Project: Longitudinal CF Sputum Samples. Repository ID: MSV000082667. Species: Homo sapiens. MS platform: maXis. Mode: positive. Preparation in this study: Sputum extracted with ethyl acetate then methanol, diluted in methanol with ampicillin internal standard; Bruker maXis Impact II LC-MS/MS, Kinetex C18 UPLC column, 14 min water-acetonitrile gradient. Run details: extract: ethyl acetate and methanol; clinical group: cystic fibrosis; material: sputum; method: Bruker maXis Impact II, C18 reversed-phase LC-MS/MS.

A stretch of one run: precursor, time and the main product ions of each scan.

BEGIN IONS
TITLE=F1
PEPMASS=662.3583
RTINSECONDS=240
415.2539 100
215.1384 86
662.3592 74
299.1699 68
660.3789 43
446.2422 33
145.0981 24
173.0928 24
280.1638 21
605.3253 20
229.1517 18
416.2549 18
298.1772 17
185.0952 16
418.2436 15
362.2030 15
201.1224 14
203.1340 14
300.1695 13
187.1047 13
530.2672 13
544.3118 13
136.0768 13
263.1431 13
129.1045 12
243.1326 12
229.1189 12
473.2351 12
END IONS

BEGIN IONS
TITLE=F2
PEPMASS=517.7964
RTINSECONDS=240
120.0814 100
173.1293 50
201.0874 45
279.1714 44
136.0741 25
201.1223 24
102.0566 24
129.1028 22
233.1558 21
215.1364 21
86.0976 19
243.1341 17
199.1773 17
263.1368 17
383.2722 16
229.1566 14
132.1008 14
245.1851 14
280.1693 13
159.0897 12
219.0973 11
110.0708 10
121.0880 10
235.1166 10
200.1375 10
360.1519 9
195.0722 9
185.1257 9
END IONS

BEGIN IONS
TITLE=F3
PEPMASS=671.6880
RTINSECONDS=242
263.1376 100
264.1404 18
457.2658 16
431.2100 12
544.2939 11
323.1692 11
585.3013 8
215.1373 8
507.2067 8
279.0968 7
318.1311 7
120.0809 6
458.2651 6
669.4169 6
136.0742 5
212.1381 5
573.7910 4
669.1076 4
281.1140 3
669.3072 3
201.1242 3
394.2010 3
568.2770 3
392.1803 3
552.3290 3
586.2997 3
227.1009 3
300.1566 3
END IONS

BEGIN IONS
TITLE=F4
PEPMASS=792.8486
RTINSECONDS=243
229.1539 100
230.1582 14
699.2468 11
559.2342 11
790.4164 8
789.4351 7
215.1404 7
700.2483 6
263.1406 6
585.2998 5
455.1731 5
584.2198 5
787.3809 4
658.3082 4
472.2175 3
245.0751 3
792.8456 3
560.2302 3
541.2291 3
773.3206 3
770.3143 2
474.2377 2
323.1696 2
586.2999 2
790.9009 2
788.3851 2
788.0144 2
473.2343 2
END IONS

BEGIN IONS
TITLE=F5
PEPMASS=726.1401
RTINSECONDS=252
726.1395 100
187.1425 70
215.1376 46
263.1401 14
229.1524 12
330.1658 10
724.4211 7
216.1417 7
723.9333 7
316.1509 7
244.1644 6
723.4253 6
721.8853 6
120.0794 6
188.1463 5
723.7510 5
498.2889 4
723.3511 4
721.6367 4
509.8141 4
377.1418 4
723.0876 4
129.1035 4
426.1985 4
722.3956 4
463.2167 4
721.3908 4
229.1195 3
END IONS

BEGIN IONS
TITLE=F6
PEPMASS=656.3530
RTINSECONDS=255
377.1448 100
349.1491 58
230.0751 58
229.1550 55
215.1403 42
120.0814 37
548.7950 33
490.2242 33
298.1376 27
231.0785 22
654.3328 22
314.1679 21
136.0776 20
526.3166 20
593.3612 19
203.1076 18
350.1494 17
427.2565 17
201.1241 17
549.2917 17
413.2463 17
378.1464 16
300.1529 16
263.1339 16
557.3401 16
342.2087 15
656.3558 15
221.1256 15
END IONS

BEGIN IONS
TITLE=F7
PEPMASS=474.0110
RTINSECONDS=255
253.1655 100
136.0776 86
278.1502 83
120.0793 66
86.0964 52
229.1165 50
263.1397 49
426.3215 46
110.0695 43
293.1176 42
391.2345 41
283.1862 39
424.7014 38
130.0841 37
132.0787 37
173.1278 37
229.1516 36
249.1555 36
270.1893 36
87.1042 36
147.1136 35
385.2211 34
199.1766 33
254.1705 32
201.1225 32
187.0695 30
215.1395 30
197.1240 29
END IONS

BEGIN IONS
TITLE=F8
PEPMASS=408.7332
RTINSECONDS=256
272.1761 100
297.1542 53
159.0925 47
86.0945 47
300.1679 42
200.1440 40
187.0852 39
315.1642 28
227.1552 27
343.1378 27
203.1371 23
273.1749 22
312.1695 22
201.1360 22
240.1312 22
287.1698 21
166.0850 20
269.1575 20
365.2126 19
202.0857 17
120.0816 17
382.2653 16
255.1445 14
141.1028 14
143.1154 13
400.2538 13
130.0846 12
263.1400 12
END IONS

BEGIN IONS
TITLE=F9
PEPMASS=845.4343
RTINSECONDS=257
845.4352 100
843.3774 67
843.8753 53
415.2544 38
843.1290 36
843.6295 34
562.3198 20
843.4535 10
280.1646 8
276.1361 8
778.8787 8
787.4017 7
416.2596 7
777.8903 7
721.3423 7
842.9350 7
842.3749 7
615.2795 6
842.4532 6
183.1496 5
841.8782 5
298.1707 4
120.0805 4
778.3779 4
621.3067 4
231.1723 4
417.2707 4
417.2486 4
END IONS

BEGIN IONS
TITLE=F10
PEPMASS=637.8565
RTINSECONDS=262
247.1433 100
219.1486 85
573.3292 66
637.8542 49
120.0812 47
86.0983 28
243.1333 28
248.1457 27
229.1576 26
543.7947 25
636.3403 24
159.0894 22
166.0855 22
360.2270 21
136.0766 20
233.1638 20
189.0858 18
628.8533 18
514.7917 18
460.2414 17
574.3397 16
580.3135 16
611.3130 16
110.0721 16
276.1252 15
606.3536 15
579.3280 14
263.1397 14
END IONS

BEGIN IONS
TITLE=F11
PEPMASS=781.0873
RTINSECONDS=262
228.1339 100
705.3768 86
705.7119 84
200.1373 70
705.0389 58
778.4356 37
229.1534 32
325.1891 28
781.0881 27
243.1310 27
779.3848 27
205.0786 24
229.1148 20
648.2913 19
129.1026 19
775.4045 18
155.0789 17
500.2729 17
663.2859 17
743.1696 16
216.0931 16
765.4180 16
769.9547 16
777.8832 16
297.1552 16
217.1220 15
779.0861 15
263.1326 14
END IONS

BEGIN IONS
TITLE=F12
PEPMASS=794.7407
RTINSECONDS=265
794.7363 100
792.4365 47
568.2432 38
437.1986 25
229.1522 24
636.8340 22
572.2659 20
629.3187 20
792.6453 15
279.1355 15
645.8430 15
464.2112 15
792.9224 14
791.4149 14
630.3256 14
780.6454 13
547.2894 13
173.1272 13
263.1399 13
654.3525 13
688.3728 12
120.0800 12
694.3731 12
792.3348 11
261.1590 11
560.3400 11
542.2567 11
756.3533 11
END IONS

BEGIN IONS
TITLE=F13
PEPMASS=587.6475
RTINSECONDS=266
120.0788 100
276.1333 84
165.1000 53
313.1542 52
329.1453 37
229.1556 36
214.1176 35
263.1353 34
159.0921 33
166.0867 33
86.0954 29
201.1205 29
197.0878 28
397.2085 24
342.2097 24
248.1434 21
205.0979 18
230.0747 17
341.2196 16
245.1893 13
277.1335 13
330.1529 13
110.0712 13
472.2630 13
570.2629 13
186.1238 13
121.0827 13
129.1033 13
END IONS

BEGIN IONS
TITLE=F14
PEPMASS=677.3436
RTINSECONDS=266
677.3477 100
120.0801 87
202.0815 47
675.3707 46
349.1514 43
674.9097 42
229.1546 42
675.0985 40
675.3074 37
263.1382 33
448.2131 30
675.4984 30
299.1712 29
136.0742 28
86.0971 27
668.3254 27
331.1357 27
201.1235 25
166.0818 25
376.2223 25
174.0856 24
247.1374 23
199.1770 22
603.3352 22
229.1151 21
669.3104 21
215.1441 21
446.2315 21
END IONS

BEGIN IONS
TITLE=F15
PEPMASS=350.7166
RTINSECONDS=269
201.1237 100
229.1170 37
101.0685 17
298.1678 17
160.0387 15
141.1011 14
202.1258 12
86.0978 11
183.1108 11
315.1879 11
130.0652 11
242.1496 8
343.1884 8
269.1900 8
173.0665 7
197.1313 7
235.1149 7
208.0927 7
201.0666 6
225.1198 6
307.1647 6
157.1058 6
156.0994 6
263.0955 6
237.1584 6
230.1190 5
131.1143 5
233.1666 4
END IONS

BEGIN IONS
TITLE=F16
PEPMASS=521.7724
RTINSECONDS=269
120.0803 100
263.1413 20
512.7682 18
513.2645 16
417.2603 16
245.1315 15
249.1218 14
217.1362 12
121.0807 11
418.2612 11
159.0938 10
267.1355 8
166.0850 6
389.2654 6
172.0745 6
513.7797 5
213.0818 5
270.1946 5
360.1523 5
261.1579 5
251.1236 4
187.1095 4
458.2045 4
116.0688 4
268.1408 4
219.1610 4
406.2054 4
102.0603 4
END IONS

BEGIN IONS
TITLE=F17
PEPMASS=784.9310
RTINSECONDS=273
784.9363 100
702.4019 44
214.1204 39
646.3546 32
313.1836 30
702.9023 27
217.1362 26
279.1687 26
782.3910 26
426.2712 25
457.2657 22
688.1699 20
645.8481 19
101.0713 19
663.3517 18
554.3260 18
688.7720 18
227.1675 17
243.1384 17
120.0832 17
783.4222 16
782.9018 16
782.6534 15
727.9053 14
186.1235 14
136.0783 14
589.8188 14
783.0604 14
END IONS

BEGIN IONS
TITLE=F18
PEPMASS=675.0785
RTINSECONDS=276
672.3010 100
349.1530 96
564.3145 67
331.1448 59
202.0814 55
120.0819 54
673.3062 51
448.2189 48
174.0873 47
360.1543 43
525.2306 39
577.3089 37
673.0404 35
672.7089 33
668.8346 28
577.8085 28
643.4115 28
129.1018 24
675.0708 23
288.2039 23
668.3416 22
247.1404 22
263.1369 22
417.2483 21
342.2033 21
229.1233 21
576.8189 20
303.2023 19
END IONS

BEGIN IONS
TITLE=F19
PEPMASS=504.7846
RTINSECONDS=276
261.1584 100
233.1644 89
245.1876 61
173.1265 34
120.0815 22
262.1584 21
246.1920 17
132.1060 15
199.1832 14
234.1724 13
448.2852 13
116.0743 13
226.1173 12
374.2401 11
86.0980 11
264.1427 10
457.2689 10
243.1750 10
236.1290 10
499.3154 10
215.1405 10
427.2283 10
496.7272 9
253.1925 9
280.1885 9
425.6885 9
344.7042 9
227.1645 9
END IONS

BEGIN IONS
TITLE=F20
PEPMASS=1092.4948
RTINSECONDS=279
1092.4952 100
713.2353 26
818.3967 24
828.2609 19
899.2875 19
471.1909 14
1086.9429 14
542.2325 13
1089.5724 12
1089.6207 12
817.4493 12
691.8044 12
1085.6598 11
860.8995 11
906.8170 11
1086.4403 10
585.2830 10
656.2094 10
1080.8759 10
893.7419 10
705.3126 10
387.2256 9
539.2764 9
1044.9928 9
1050.8945 9
993.9197 9
1038.5582 9
933.4016 9
END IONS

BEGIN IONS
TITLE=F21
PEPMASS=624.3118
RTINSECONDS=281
247.1117 100
185.1633 28
248.1127 10
213.1606 9
120.0799 8
360.1921 6
328.1851 6
622.0259 6
86.0975 6
487.7577 5
529.2175 5
261.1591 5
226.1230 4
501.2494 4
546.7863 4
205.0943 4
186.1678 4
132.1031 4
603.3215 4
343.1596 4
444.7209 4
215.1378 3
159.0959 3
171.1113 3
604.2984 3
285.1362 3
487.2514 3
166.0850 3
END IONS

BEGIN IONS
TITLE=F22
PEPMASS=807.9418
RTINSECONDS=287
229.1525 100
807.9445 16
693.8611 15
230.1626 9
645.3513 9
531.1870 7
465.2398 6
129.0999 6
136.0817 6
803.4046 6
806.4186 6
121.0843 5
235.1015 5
665.3829 5
183.0838 5
700.7445 5
414.2083 5
694.3632 5
805.1868 5
483.2166 5
694.8671 5
781.9807 5
502.3178 5
648.1566 5
717.8168 5
756.6206 5
87.1048 4
805.3915 4
END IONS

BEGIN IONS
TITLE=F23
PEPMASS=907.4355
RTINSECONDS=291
907.4330 100
682.3614 10
862.4077 9
769.8678 9
862.9125 9
616.3384 7
769.3751 7
905.5102 7
770.3828 6
579.2574 5
500.7400 5
798.4061 5
229.1524 5
904.9700 5
893.4461 5
347.1602 5
905.4582 4
333.1169 4
904.4487 4
904.5056 4
706.2911 4
187.0699 4
689.3542 4
829.4672 4
901.4091 4
480.1910 4
905.8036 4
246.0848 3
END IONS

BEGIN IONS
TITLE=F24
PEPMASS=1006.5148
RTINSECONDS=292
1006.5179 100
1003.5152 13
1004.5414 8
867.4230 8
1002.5364 7
955.0741 6
1004.4935 6
303.1412 6
923.9811 5
994.1936 5
366.1570 5
838.1761 5
814.3934 5
980.9725 4
245.1357 4
1004.3161 4
130.1088 4
447.2158 4
500.2410 4
835.4517 4
969.9044 4
408.2222 4
770.1227 4
970.5565 4
190.0549 4
818.4279 4
1003.0271 4
657.2300 4
END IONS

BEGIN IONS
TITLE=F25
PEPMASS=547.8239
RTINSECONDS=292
229.1539 100
173.1270 23
120.0783 18
228.1676 12
230.1539 12
234.1286 11
410.2716 11
129.1026 10
496.3076 9
269.1799 9
468.2454 9
185.1650 9
189.0687 8
429.2343 7
201.1210 7
233.1641 7
215.1395 7
209.1011 7
537.3043 7
229.1241 7
86.0953 6
486.2531 6
458.2528 6
365.2121 6
258.1043 6
311.1912 6
377.2009 5
314.2083 5
END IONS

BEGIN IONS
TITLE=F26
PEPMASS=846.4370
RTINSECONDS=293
834.4254 100
417.7130 80
843.8752 57
835.4224 54
136.0738 49
86.0978 39
843.3720 36
844.1234 36
793.7816 33
499.2473 32
793.1163 32
229.1564 31
846.4335 30
415.2269 29
844.7114 27
418.2158 26
843.6449 26
842.9715 24
842.4354 22
760.0866 22
656.8392 22
760.7568 22
793.4500 22
607.8184 21
844.3984 21
213.1577 20
801.4298 20
199.1438 20
END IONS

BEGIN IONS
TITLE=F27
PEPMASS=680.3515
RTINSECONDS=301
680.3542 100
120.0787 92
349.1515 79
610.3291 59
202.0805 48
632.3383 46
350.1557 45
121.0819 45
448.2242 45
670.3703 44
497.2448 43
286.1444 42
490.2785 41
185.1627 41
650.3273 39
654.3455 39
129.1054 38
293.1154 37
102.0514 36
674.3496 35
488.2641 35
136.0723 33
331.1367 33
513.2999 32
143.1138 31
678.6853 31
500.2716 30
338.2133 30
END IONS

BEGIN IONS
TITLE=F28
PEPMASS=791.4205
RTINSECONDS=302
791.4215 100
789.7468 27
605.5483 23
606.5474 8
129.1033 7
736.3771 7
789.8784 6
603.5306 6
120.0757 5
761.7036 5
324.1609 4
787.1751 4
298.1607 4
684.8661 4
707.3539 4
667.3571 4
86.0951 3
785.3664 3
703.6865 3
221.1283 3
187.1079 3
751.1315 3
663.3649 3
788.1368 3
413.2873 3
672.3611 3
719.6924 3
788.0976 3
END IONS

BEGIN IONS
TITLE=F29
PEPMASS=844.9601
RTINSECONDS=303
844.9650 100
842.4391 36
843.3826 36
729.4013 35
728.9110 32
616.3169 28
842.7755 27
346.1982 27
233.1104 24
217.1386 23
842.6113 23
842.6800 19
786.9143 18
470.2940 16
443.2495 16
245.0789 15
615.8229 15
173.1267 14
588.3086 14
842.2519 14
843.1265 13
672.8731 13
358.2139 13
730.4404 12
664.3737 12
746.0711 12
760.5636 12
808.1223 12
END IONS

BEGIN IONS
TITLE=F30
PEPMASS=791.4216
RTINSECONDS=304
791.4223 100
605.5468 45
606.5495 32
789.7471 31
786.6773 14
787.4081 13
788.1528 9
766.4086 9
120.0796 9
664.0327 9
221.1059 8
201.1214 8
736.4836 8
719.9047 8
129.1008 7
625.0386 7
789.8418 7
745.9128 7
788.6028 7
761.3871 7
762.1971 7
766.6787 7
786.1378 7
185.1618 6
655.3563 6
670.3737 6
717.7658 6
779.9303 6
END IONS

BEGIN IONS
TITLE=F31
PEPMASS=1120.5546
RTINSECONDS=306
1120.5571 100
104.0527 17
837.4235 14
1118.0902 14
523.2836 13
1114.0792 13
709.3469 12
1079.7396 12
396.2253 12
954.1506 11
129.1034 10
1066.6384 10
1083.2809 10
267.1398 10
205.1220 9
1040.7546 9
812.9805 9
1090.7507 9
281.0949 9
1020.5171 9
1054.0239 9
892.2477 9
657.2378 9
900.6804 9
464.2702 8
1118.2917 8
395.2221 8
609.2398 8
END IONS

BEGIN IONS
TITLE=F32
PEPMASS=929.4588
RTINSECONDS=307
929.4574 100
927.4935 9
373.1860 8
906.4777 7
565.3102 7
835.9507 7
441.2913 5
185.1607 5
925.2722 5
926.9896 4
744.6569 4
903.1804 4
564.3098 4
417.2861 4
786.4175 4
213.1588 4
927.8405 3
926.4866 3
927.1760 3
375.1917 3
837.4588 3
186.1965 3
312.1931 3
302.1466 3
416.1893 3
799.4258 3
260.1104 3
882.7151 3
END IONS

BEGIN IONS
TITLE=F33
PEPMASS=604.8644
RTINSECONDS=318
229.1532 100
398.2464 16
470.2564 14
230.1564 14
483.3277 13
313.2224 12
188.1402 11
511.3157 10
341.2187 9
370.2352 8
129.1045 8
120.0643 8
228.1339 8
357.1770 7
456.2839 7
527.2893 7
456.7616 7
577.8984 6
285.1579 6
586.5114 6
558.2679 6
198.0847 6
274.1006 6
260.1455 6
508.6596 6
414.2303 6
363.2176 5
444.2220 5
END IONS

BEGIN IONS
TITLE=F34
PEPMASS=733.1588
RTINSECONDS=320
733.1577 100
120.0817 26
339.2844 20
200.1390 16
729.1547 12
267.1245 12
629.1047 12
130.0649 11
729.3948 11
586.7291 10
228.1351 10
562.2997 9
724.5954 9
129.1045 8
402.1839 8
371.2119 8
730.3683 8
185.1249 8
612.7796 8
235.1079 8
671.0329 8
243.1392 8
589.5562 8
435.1939 8
613.2152 8
616.5433 8
84.0443 8
375.1978 7
END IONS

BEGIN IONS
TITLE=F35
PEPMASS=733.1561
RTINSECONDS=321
733.1573 100
728.6662 14
200.1391 12
544.8244 11
693.8767 10
629.3450 9
545.8108 8
718.1016 8
626.4499 7
666.1351 7
326.1807 7
175.1139 6
187.1039 6
215.1375 6
731.1997 6
604.5665 6
680.5098 6
728.8807 6
120.0812 6
544.3187 5
667.8492 5
728.4329 5
390.2066 5
137.0803 5
339.2988 5
388.7057 5
334.1381 5
672.3140 5
END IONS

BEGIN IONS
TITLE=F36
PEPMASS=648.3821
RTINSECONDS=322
229.1541 100
217.1372 35
230.1559 14
315.1646 14
598.3552 11
231.0940 10
202.0821 9
470.2608 8
428.2495 7
485.2682 6
357.1741 6
496.3152 5
287.1738 5
640.3671 5
585.3293 5
527.2850 5
644.5941 5
245.1353 5
342.2373 5
132.0996 4
400.2508 4
570.3494 4
86.0948 4
599.3527 4
450.2381 4
583.3538 4
136.0757 4
231.1608 4
END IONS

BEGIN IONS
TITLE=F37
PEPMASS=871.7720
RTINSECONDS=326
871.7696 100
373.1882 18
345.1910 12
203.0824 6
504.2378 6
260.1118 4
865.7787 4
175.0886 4
704.3715 4
848.6706 4
804.7460 4
660.3531 4
505.2378 4
831.9269 4
143.1222 3
822.4749 3
767.6476 3
327.1827 3
115.0865 3
104.0536 3
120.0814 3
129.0879 3
739.8295 3
866.4197 3
177.0853 3
843.3740 3
589.9169 3
779.8309 3
END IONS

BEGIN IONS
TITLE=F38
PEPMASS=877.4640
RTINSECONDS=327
777.9228 100
778.4236 77
793.4474 65
495.2841 61
721.3854 59
382.1973 58
216.0994 47
295.1646 47
201.1273 46
777.3608 42
665.3777 34
721.8809 33
515.2266 32
630.3296 29
730.3870 28
686.8668 27
787.4243 26
594.3583 25
86.0965 23
778.9227 23
794.4431 20
730.8842 20
873.0963 19
722.8828 19
848.4041 19
670.3776 19
383.2008 18
787.9368 18
END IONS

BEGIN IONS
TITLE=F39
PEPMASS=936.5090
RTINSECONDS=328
434.2418 100
547.3259 66
306.1492 57
646.3914 43
936.4971 41
759.4871 29
932.4680 28
934.9704 24
933.4621 24
549.3162 23
548.3354 22
932.9504 21
760.4822 18
436.2409 16
435.2450 16
878.8158 16
931.9763 16
120.0806 15
808.4689 15
906.6230 15
258.1097 15
924.9849 14
933.0918 14
618.9744 14
130.1133 13
876.1168 13
911.9586 13
934.7789 13
END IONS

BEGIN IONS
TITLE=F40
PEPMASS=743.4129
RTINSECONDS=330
743.4116 100
283.1284 73
182.0811 69
136.0759 40
258.1460 33
403.1832 30
605.5496 26
165.0524 20
184.0709 15
404.1819 15
183.0849 13
371.2241 11
671.3547 11
242.1494 11
284.1353 11
175.1194 9
343.2373 9
345.2029 8
672.3864 8
201.1185 8
237.1215 8
227.1015 8
292.1287 7
120.0829 7
459.2635 7
238.1224 7
678.3750 7
739.1613 7
END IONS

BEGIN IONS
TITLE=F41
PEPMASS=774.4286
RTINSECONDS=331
243.1352 100
261.1428 57
709.3773 42
242.1544 37
184.0740 37
708.8793 31
644.8592 24
616.3566 24
588.3182 23
772.6250 23
244.1348 22
647.3396 21
484.2788 21
374.2325 18
760.4219 17
355.2352 17
528.3066 16
485.2650 15
772.2338 14
709.8954 13
771.4283 12
587.8067 11
630.3357 11
657.3306 11
750.7202 11
263.1525 11
687.3977 11
730.0891 11
END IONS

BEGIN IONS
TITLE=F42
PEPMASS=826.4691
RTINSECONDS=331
826.4704 100
434.2372 44
547.3251 35
646.3939 25
759.4810 25
760.4826 18
306.1458 16
435.2453 15
548.3217 15
307.1502 12
548.3597 11
390.1728 10
738.9390 10
519.2141 10
262.1216 10
666.3007 9
823.0182 9
779.3661 8
725.7359 8
136.0739 8
155.1190 8
817.4684 7
647.3967 7
84.0826 7
685.6952 7
673.8900 7
768.4183 7
649.3887 7
END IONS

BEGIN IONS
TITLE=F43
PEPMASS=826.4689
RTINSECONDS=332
826.4679 100
434.2433 68
547.3235 44
646.3937 29
759.4792 24
779.3742 22
435.2446 20
306.1479 19
519.2248 18
780.3755 16
666.2888 15
739.4036 15
760.4858 15
234.1262 13
767.9290 13
262.1191 12
548.3292 12
761.4877 9
673.4042 8
695.9131 8
647.3934 8
695.3854 7
201.1249 7
563.3047 7
143.1182 7
436.2504 7
283.1261 6
781.3702 6
END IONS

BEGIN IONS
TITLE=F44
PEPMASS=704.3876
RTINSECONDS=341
704.3852 100
184.0733 98
466.7775 19
339.2910 15
186.0764 10
649.1462 10
562.5208 10
563.5429 9
159.0882 8
673.8661 7
353.1929 7
199.1770 7
129.1031 7
215.1356 7
673.7115 7
263.1015 6
203.1065 6
231.1638 6
250.1266 6
187.0864 6
569.6541 6
640.6993 6
695.8900 6
631.1030 6
84.0452 5
274.2680 5
684.3708 5
309.2087 5
END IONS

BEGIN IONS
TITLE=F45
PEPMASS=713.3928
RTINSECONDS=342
249.1591 100
277.1549 93
136.0760 72
700.8840 56
302.1346 36
700.3832 36
243.1319 33
518.2908 33
242.1460 31
86.0949 30
700.6273 28
348.1901 26
227.1781 26
406.1958 24
145.0958 20
355.2342 19
415.2184 18
519.3036 18
173.0927 18
701.1368 17
669.3439 16
419.2266 16
203.1393 16
579.3259 15
197.1296 15
560.2963 15
132.0991 14
675.6437 14
END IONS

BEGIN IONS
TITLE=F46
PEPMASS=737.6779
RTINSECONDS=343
659.3187 100
86.0976 87
512.2473 71
136.0781 65
104.0509 58
660.3198 55
249.1580 42
613.2642 40
229.1201 38
491.2012 38
490.6998 38
612.7613 32
556.2303 30
342.1998 29
614.2750 25
669.2977 24
605.3068 24
463.2112 23
269.1090 22
556.7242 21
343.2112 20
531.2651 20
249.0885 19
242.1536 19
425.2161 19
613.7628 18
320.1039 18
493.7480 17
END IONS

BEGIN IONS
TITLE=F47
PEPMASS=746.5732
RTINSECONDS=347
605.5434 100
184.0734 56
606.5548 37
603.5382 36
283.1301 21
182.0804 14
607.5433 13
203.1003 10
258.1411 10
545.2957 10
331.1973 9
310.3118 9
414.2198 9
705.4261 8
201.0875 8
110.0723 8
574.8593 8
732.9008 8
604.5399 8
203.1689 8
165.0630 7
742.8840 7
517.2303 7
428.2858 7
742.0763 7
309.1268 7
478.7795 7
743.9195 7
END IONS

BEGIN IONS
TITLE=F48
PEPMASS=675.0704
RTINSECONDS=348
184.0730 100
136.0731 22
129.0999 18
672.9139 17
249.1562 13
662.3570 12
670.1014 12
143.1234 11
199.1009 11
230.1455 11
420.2702 11
343.1702 10
204.0839 10
643.3604 9
671.6885 9
667.1396 9
669.9128 9
502.2873 9
138.0490 9
649.7155 9
86.0904 8
576.3133 8
607.3087 8
212.1206 8
229.1281 8
635.7009 8
616.8287 8
394.1567 8
END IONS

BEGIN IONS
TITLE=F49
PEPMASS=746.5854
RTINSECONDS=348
605.5490 100
184.0721 70
603.5395 43
606.5555 42
136.0767 22
258.1438 21
712.3745 14
86.0965 14
743.1404 12
430.2611 12
697.3992 12
664.0670 12
283.1218 10
145.1710 9
743.9121 9
173.1277 9
215.1368 8
343.2406 8
728.1555 8
604.5333 8
558.3337 8
203.0818 8
272.1718 8
471.2490 8
744.9124 8
704.8209 8
700.3619 8
482.3434 7
END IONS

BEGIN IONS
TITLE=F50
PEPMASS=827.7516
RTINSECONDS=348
253.1172 100
825.8575 76
136.0775 52
825.3650 33
667.2753 29
808.8762 27
104.0562 21
586.2597 19
509.2044 18
277.1510 18
254.1199 17
798.7437 17
137.0794 17
453.2329 17
566.3222 17
717.3142 16
825.5007 16
668.2764 15
800.4247 15
741.4683 14
775.4465 14
716.8118 14
735.8454 13
120.0802 13
688.1716 13
825.7092 13
585.3443 12
674.9932 12
END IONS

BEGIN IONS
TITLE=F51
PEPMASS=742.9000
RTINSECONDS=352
605.5476 100
603.5345 94
184.0714 39
742.9020 34
604.5440 27
283.1338 26
86.0969 20
233.1007 18
739.6867 17
708.7735 14
338.2803 13
587.6535 12
344.1241 12
215.1385 12
624.8231 11
715.1168 11
524.3113 11
535.9681 11
578.3285 11
595.8183 11
738.1473 11
659.3046 11
428.2178 10
587.8217 10
371.1804 10
339.2872 10
557.2491 10
627.2408 10
END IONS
